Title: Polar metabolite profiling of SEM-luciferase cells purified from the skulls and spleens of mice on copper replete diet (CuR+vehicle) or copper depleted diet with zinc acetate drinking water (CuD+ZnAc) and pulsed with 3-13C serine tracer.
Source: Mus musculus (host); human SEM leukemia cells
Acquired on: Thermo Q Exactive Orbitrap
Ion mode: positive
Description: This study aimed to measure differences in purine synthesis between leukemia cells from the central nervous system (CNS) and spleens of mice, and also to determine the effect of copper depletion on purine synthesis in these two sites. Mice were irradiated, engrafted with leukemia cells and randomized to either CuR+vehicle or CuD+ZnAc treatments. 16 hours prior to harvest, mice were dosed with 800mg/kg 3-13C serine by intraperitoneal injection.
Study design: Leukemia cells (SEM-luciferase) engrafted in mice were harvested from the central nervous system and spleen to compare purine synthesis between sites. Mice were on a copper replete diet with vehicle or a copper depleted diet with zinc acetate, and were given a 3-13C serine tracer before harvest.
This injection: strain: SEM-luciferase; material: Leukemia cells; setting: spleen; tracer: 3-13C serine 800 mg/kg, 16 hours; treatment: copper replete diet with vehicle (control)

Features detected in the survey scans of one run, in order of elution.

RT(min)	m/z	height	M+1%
10.50	256.221	1.3e5	-
10.52	737.961	1.2e6	39
10.52	97.028	9.8e5	-
10.52	191.065	8.5e5	-
10.52	97.026	4.9e5	-
10.52	333.079	4.6e5	-
10.52	734.028	2.8e5	-
10.52	768.937	2.0e5	-
10.52	350.310	1.7e5	-
10.52	163.132	1.5e5	-
10.52	703.541	1.4e5	-
10.52	290.231	1.4e5	-
10.52	180.065	1.3e5	-
10.54	429.015	1.3e6	-
10.54	670.955	8.8e5	41
10.54	649.991	8.3e5	-
10.54	449.993	3.4e5	-
10.54	274.964	3.1e5	-
10.54	292.124	3.0e5	-
10.54	403.096	2.6e5	-
10.54	136.112	1.8e5	-
10.54	489.332	1.6e5	-
10.54	358.351	1.5e5	-
10.54	72.112	1.4e5	-
10.54	419.091	1.4e5	-
10.54	148.057	1.3e5	-
10.54	759.541	1.3e5	-
10.56	508.284	1.6e5	-
10.56	182.077	1.4e5	-
10.58	560.891	3.3e5	-
10.58	296.018	3.2e5	-
10.58	426.067	2.7e5	-
10.58	394.331	2.6e5	-
10.58	734.536	2.4e5	-
10.58	203.006	2.0e5	-
10.58	153.059	2.0e5	-
10.58	591.978	2.0e5	-
10.58	752.484	2.0e5	-
10.58	71.939	1.3e5	-
10.58	855.035	1.2e5	-
10.58	210.183	1.0e5	-
10.60	551.919	1.4e6	41
10.60	546.965	1.1e6	27
10.60	123.040	9.4e5	-
10.60	545.995	7.6e5	-
10.60	366.078	6.9e5	-
10.60	545.925	5.6e5	23
10.60	424.018	5.2e5	-
10.60	213.096	5.0e5	-
10.60	935.005	4.9e5	-
10.60	650.993	3.8e5	-
10.60	691.036	3.0e5	-
10.60	601.917	2.9e5	-
10.60	893.004	2.8e5	-
10.60	126.999	2.7e5	-
10.60	178.950	2.5e5	-
10.60	553.026	2.5e5	-
10.60	217.079	2.3e5	-
10.60	508.275	2.2e5	-
10.60	649.898	1.8e5	-
10.60	255.200	1.8e5	-
10.60	563.888	1.8e5	-
10.60	614.449	1.7e5	-
10.60	72.113	1.2e5	-
10.62	524.996	1.1e6	18
10.62	871.032	9.8e5	41
10.62	270.140	5.1e5	-
10.62	133.079	2.1e5	-
10.62	785.556	1.7e5	-
10.62	166.064	1.7e5	-
10.62	245.188	1.5e5	-
10.62	141.065	1.5e5	-
10.62	347.151	1.4e5	-
10.62	247.082	1.4e5	-
10.64	507.939	1.1e6	-
10.64	933.949	7.2e5	34
10.64	247.088	5.7e5	-
10.64	768.036	2.9e5	-
10.64	119.035	2.3e5	-
10.64	467.976	2.3e5	-
10.64	392.028	1.5e5	-
10.64	411.355	1.4e5	-
10.64	141.050	1.3e5	-
10.66	152.056	1.6e6	-
10.66	164.066	9.5e5	-
10.66	912.981	8.1e5	41
10.66	410.003	3.6e5	-
10.66	214.089	3.2e5	-
10.66	194.084	2.4e5	-
10.66	749.990	2.0e5	-
10.66	936.007	1.8e5	-
10.66	127.050	1.7e5	-
10.66	220.115	1.6e5	-
10.66	226.068	1.4e5	-
10.66	442.338	1.4e5	-
10.66	199.143	1.3e5	-
10.66	309.215	1.1e5	-
10.68	430.017	3.5e5	-
10.68	746.572	2.2e5	93
10.68	507.665	2.1e5	-
10.68	180.101	1.7e5	-
10.68	274.006	1.7e5	-
10.68	151.096	1.7e5	-
10.68	442.939	1.4e5	-
10.68	125.037	1.3e5	-
10.68	150.058	1.1e5	-
10.70	746.065	6.3e5	-
10.70	105.104	5.7e5	-
10.70	137.058	3.2e5	-
10.70	505.055	1.9e5	-
10.70	665.431	1.7e5	-
10.70	762.561	1.7e5	-
10.70	228.228	1.5e5	-
10.70	232.078	1.5e5	-
10.70	326.994	1.3e5	-
10.71	426.966	1.5e6	14
10.71	457.278	1.1e6	-
10.71	176.037	6.5e5	-
10.71	705.982	5.8e5	41
10.71	386.028	4.9e5	-
10.71	567.935	2.6e5	-
10.71	195.076	1.7e5	-
10.71	581.019	1.6e5	-
10.71	120.080	1.5e5	-
10.71	812.581	1.5e5	-
10.71	832.008	1.4e5	-
10.71	413.983	1.1e5	-
10.73	391.025	8.5e5	-
10.73	538.050	5.7e5	-
10.73	887.306	3.2e5	-
10.73	195.976	2.6e5	-
10.73	144.157	1.8e5	-
10.73	570.423	1.7e5	-
10.73	142.086	1.6e5	-
10.73	156.080	1.4e5	-
10.73	424.341	1.4e5	-
10.73	112.075	1.3e5	-
10.75	205.116	1.0e6	-
10.75	159.039	8.1e5	-
10.75	349.058	6.3e5	-
10.75	870.279	3.0e5	-
10.75	278.054	2.8e5	-
10.75	116.034	2.7e5	-
10.75	768.001	1.8e5	-
10.75	283.165	1.7e5	-
10.75	196.096	1.5e5	-
10.75	170.081	1.2e5	-
10.75	396.177	1.2e5	-
10.75	429.362	1.0e5	-
10.77	199.032	5.7e5	-
10.77	260.189	4.9e5	-
10.77	138.068	3.9e5	-
10.77	319.100	1.9e5	-
10.77	752.483	1.9e5	-
10.77	472.100	1.5e5	-
10.79	261.029	7.0e5	-
10.79	243.020	4.9e5	-
10.79	382.059	4.1e5	-
10.79	362.103	4.1e5	-
10.79	243.068	2.9e5	-
10.79	319.147	2.4e5	-
10.79	175.147	1.5e5	-
10.79	102.091	1.3e5	-
10.79	386.143	1.2e5	-
10.79	109.101	1.1e5	-
10.81	171.185	9.9e5	-
10.81	225.013	4.8e5	-
10.81	127.038	3.8e5	-
10.81	207.003	2.3e5	-
10.81	217.079	1.9e5	-
10.81	182.084	1.7e5	-
10.81	449.311	1.5e5	-
10.81	310.099	1.3e5	-
10.81	353.308	1.2e5	-
10.83	375.095	1.6e6	15
10.83	345.022	6.1e5	26
10.83	205.153	5.5e5	-
10.83	210.195	1.9e5	-
10.83	723.480	1.8e5	-
10.83	386.073	1.8e5	-
10.83	733.044	1.7e5	-
10.83	577.380	1.6e5	-
10.83	190.107	1.6e5	-
10.83	537.005	1.5e5	-
10.83	472.310	1.4e5	-
10.83	370.149	1.1e5	-
10.83	167.081	1.1e5	-
10.85	988.291	4.9e5	-
10.85	283.009	3.7e5	-
10.85	106.111	3.2e5	-
10.85	400.284	2.1e5	-
10.85	484.100	1.8e5	-
10.85	156.138	1.7e5	-
10.85	782.537	1.5e5	-
10.85	289.046	1.2e5	-
10.87	205.033	1.2e5	-
10.89	705.907	6.6e5	-
10.89	360.097	5.0e5	-
10.89	445.357	4.9e5	-
10.89	705.763	3.8e5	-
10.89	431.077	2.1e5	-
10.89	148.113	1.7e5	-
10.89	140.070	1.7e5	-
10.89	254.102	1.6e5	-
10.89	142.947	1.4e5	-
10.89	207.016	1.4e5	-
10.89	255.201	1.3e5	-
10.89	411.355	1.2e5	-
10.89	243.037	1.2e5	-
10.89	368.297	1.1e5	-
10.89	114.110	1.1e5	-
10.91	744.049	1.5e6	35
10.91	104.103	9.4e5	-
10.91	333.044	2.3e5	-
10.91	243.044	1.1e5	-
10.91	185.091	1.1e5	-
10.91	512.382	1.1e5	-
10.93	427.070	1.3e6	18
10.93	706.049	1.1e6	-
10.93	706.193	9.5e5	-
10.93	706.336	7.3e5	-
10.93	708.481	3.8e5	-
10.93	307.054	3.5e5	-
10.93	988.091	3.0e5	-
10.93	377.147	2.9e5	-
10.93	766.668	2.6e5	-
10.93	391.163	1.9e5	-
10.93	104.079	1.9e5	-
10.93	157.169	1.5e5	-
10.93	245.188	1.3e5	-
10.93	180.065	1.3e5	-
10.93	342.087	1.2e5	-
10.93	126.127	1.1e5	-
10.93	351.052	1.1e5	-
10.94	618.040	1.5e6	-
10.94	617.789	1.3e6	67
10.94	823.397	3.2e5	-
10.94	988.692	2.2e5	-
10.94	165.087	1.9e5	-
10.94	618.666	1.9e5	-
10.94	320.095	1.8e5	-
10.94	172.060	1.5e5	-
10.94	470.051	1.5e5	-
10.94	214.069	1.4e5	-
10.94	185.183	1.0e5	-
10.96	617.915	1.3e6	-
10.96	618.416	4.3e5	-
10.96	766.976	1.6e5	-
10.96	424.341	1.2e5	-
10.96	172.188	1.2e5	-
11.00	224.073	2.2e5	-
11.00	181.008	1.1e5	-
11.02	618.165	1.3e6	-
11.02	484.247	8.3e5	24
11.02	350.139	6.9e5	19
11.02	617.664	5.8e5	-
11.02	140.994	5.5e5	-
11.02	823.731	4.1e5	-
11.02	823.565	3.9e5	92
11.02	363.134	3.5e5	-
11.02	987.689	1.6e5	-
11.02	358.351	1.2e5	-
11.04	186.999	1.4e6	-
11.04	327.066	7.9e5	-
11.04	112.050	7.1e5	-
11.04	290.136	6.1e5	-
11.04	208.980	4.0e5	-
11.04	988.491	3.3e5	-
11.04	343.038	1.7e5	-
11.04	204.025	1.5e5	-
11.04	413.371	1.4e5	-
11.04	948.685	1.4e5	-
11.04	442.074	1.3e5	-
11.04	242.170	1.2e5	-
11.06	262.132	4.5e5	-
11.06	263.080	4.1e5	-
11.06	706.622	2.9e5	-
11.06	104.112	2.5e5	-
11.06	948.436	1.5e5	-
11.08	284.043	1.6e6	12
11.08	706.479	5.7e5	-
11.08	104.110	5.2e5	-
11.08	618.541	3.4e5	-
11.08	545.011	2.9e5	-
11.08	266.035	2.9e5	-
11.08	206.150	2.4e5	-
11.08	230.960	1.5e5	-
11.08	424.067	1.4e5	-
11.08	142.122	1.3e5	-
11.08	150.058	1.1e5	-
11.08	135.080	1.0e5	-
11.10	425.985	1.5e6	11
11.10	382.011	6.7e5	-
11.10	302.232	3.1e5	-
11.10	824.066	2.4e5	-
11.10	290.088	2.2e5	-
11.10	178.070	1.6e5	-
11.10	807.012	1.4e5	-
11.10	290.231	1.4e5	-
11.10	158.117	1.3e5	-
11.10	165.018	1.2e5	-
11.10	709.482	1.2e5	-
11.10	208.168	1.2e5	-
11.10	217.079	1.2e5	-
11.10	319.051	1.1e5	-
11.10	350.056	1.1e5	-
11.10	174.039	1.0e5	-
11.12	315.068	1.5e5	-
11.12	506.224	1.3e5	-
11.12	560.093	1.3e5	-
11.12	174.127	1.2e5	-
11.12	466.992	1.1e5	-
11.14	192.049	4.6e5	-
11.14	249.066	2.6e5	-
11.14	711.974	1.8e5	-
11.14	188.127	1.0e5	-
11.16	306.081	1.2e5	-
11.18	150.127	1.1e5	-
11.19	830.310	2.0e5	-
11.19	396.177	1.3e5	-
11.19	216.193	1.1e5	-
11.21	706.764	2.1e5	-
11.21	457.294	1.2e5	-
11.21	533.354	1.2e5	-
11.23	645.097	4.2e5	30
11.23	291.073	2.5e5	-
11.23	444.283	2.2e5	-
11.23	181.060	1.7e5	-
11.23	344.093	1.6e5	-
11.23	226.068	1.2e5	-
11.23	112.075	1.2e5	-
11.23	328.096	1.1e5	-
11.23	156.080	1.1e5	-
11.23	189.195	1.1e5	-
11.25	769.051	1.7e5	-
11.25	313.052	1.4e5	-
11.25	419.059	1.3e5	-
11.27	340.064	2.0e5	-
11.27	712.118	1.8e5	-
11.27	711.189	1.8e5	-
11.27	154.086	1.2e5	-
11.27	230.171	1.1e5	-
11.29	205.189	1.5e5	-
11.29	290.231	1.2e5	-
11.29	160.180	1.2e5	-
11.29	82.899	1.2e5	-
11.29	353.308	1.0e5	-
11.29	82.898	1.0e5	-
11.31	130.086	1.3e5	-
11.33	827.725	5.2e5	-
11.33	766.747	2.4e5	-
11.33	830.479	1.9e5	-
11.35	184.066	1.2e5	-
11.35	220.115	1.1e5	-
11.37	993.684	8.5e5	-
11.37	993.283	7.9e5	-
11.37	768.049	3.2e5	-
11.37	117.113	2.8e5	-
11.37	993.082	2.7e5	-
11.37	207.107	1.9e5	-
11.37	264.046	1.9e5	-
11.37	195.024	1.7e5	-
11.37	135.080	1.0e5	-
11.39	221.146	3.7e5	-
11.39	366.048	1.6e5	-
11.39	324.203	1.2e5	-
11.39	200.127	1.2e5	-
11.39	138.049	1.1e5	-
11.39	620.040	1.1e5	-
11.41	830.894	1.7e5	-
11.43	621.536	1.5e6	-
11.43	621.160	1.5e6	67
11.43	709.615	1.3e6	50
11.43	467.968	7.3e5	12
11.43	711.975	1.8e5	56
11.43	146.165	1.5e5	-
11.43	289.239	1.1e5	-
11.43	185.091	1.1e5	-
11.43	106.086	1.0e5	-
11.45	621.285	1.7e6	40
11.45	710.474	1.1e6	-
11.45	828.727	9.2e5	-
11.45	994.085	5.5e5	-
11.45	489.936	2.2e5	-
11.45	320.095	2.0e5	-
11.45	612.037	1.9e5	-
11.45	96.044	1.5e5	-
11.45	199.143	1.4e5	-
11.45	987.889	1.4e5	-
11.45	210.074	1.4e5	-
11.45	358.081	1.3e5	-
11.45	158.117	1.1e5	-
11.45	70.065	1.0e5	-
11.46	993.483	9.5e5	15
11.46	993.884	6.9e5	-
11.46	204.146	3.0e5	-
11.46	89.107	1.1e5	-
11.48	828.392	1.5e6	-
11.48	635.107	1.2e6	26
11.48	828.560	1.0e6	-
